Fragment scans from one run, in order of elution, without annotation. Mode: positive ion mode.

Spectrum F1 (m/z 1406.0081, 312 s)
strong (>30%): 577.514 575.500 550.486 549.484
medium (5-30%): 718.533 716.518 690.503 578.518 576.502 547.467

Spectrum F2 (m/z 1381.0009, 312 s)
strong (>30%): 550.487 549.484
medium (5-30%): 691.505 690.503 551.493 547.467

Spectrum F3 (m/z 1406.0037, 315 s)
strong (>30%): 577.515 576.505 575.502 550.488 549.485
medium (5-30%): 718.535 717.524 716.523 690.507 578.518

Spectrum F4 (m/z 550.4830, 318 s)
strong (>30%): 489.315 437.217
medium (5-30%): 491.336 490.317 433.255 377.200 225.077 207.063

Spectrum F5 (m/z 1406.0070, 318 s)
strong (>30%): 577.516 576.505 575.503 550.490 549.487
medium (5-30%): 717.526 716.522 691.508 690.505 578.519

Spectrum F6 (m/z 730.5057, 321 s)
strong (>30%): 589.500 573.486
medium (5-30%): 591.521 590.504 574.491 279.232 265.257 184.077

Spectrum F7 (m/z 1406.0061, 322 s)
strong (>30%): 577.517 575.503 550.489 549.487
medium (5-30%): 718.534 716.522 691.509 690.506 578.520 576.507

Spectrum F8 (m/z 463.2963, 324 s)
strong (>30%): 463.301
medium (5-30%): 351.176
weak (<5%): 407.249 352.184

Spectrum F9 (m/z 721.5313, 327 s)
strong (>30%): 578.519 577.516
medium (5-30%): 579.521 576.504 575.503

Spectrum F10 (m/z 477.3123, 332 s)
strong (>30%): 477.317
medium (5-30%): 365.192
weak (<5%): 418.299 366.202 153.055

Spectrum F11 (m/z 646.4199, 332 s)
strong (>30%): 646.427 644.411
medium (5-30%): 586.405 585.398 584.391 532.282 474.284 472.266 320.150 246.151

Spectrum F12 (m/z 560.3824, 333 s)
strong (>30%): 560.390 558.373
medium (5-30%): 503.329 500.368 451.228 448.263 446.249 197.082
weak (<5%): 391.198 336.144

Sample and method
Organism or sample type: Pseudomonas
Acquired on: micrOTOF-Q II
Preparation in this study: Isolates cultured and extracted; LC-MS/MS on a Bruker micrOTOF-Q II.
Sample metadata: method: micrOTOF-Q II LC-MS/MS
Data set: 262 Pseudomonas Collection
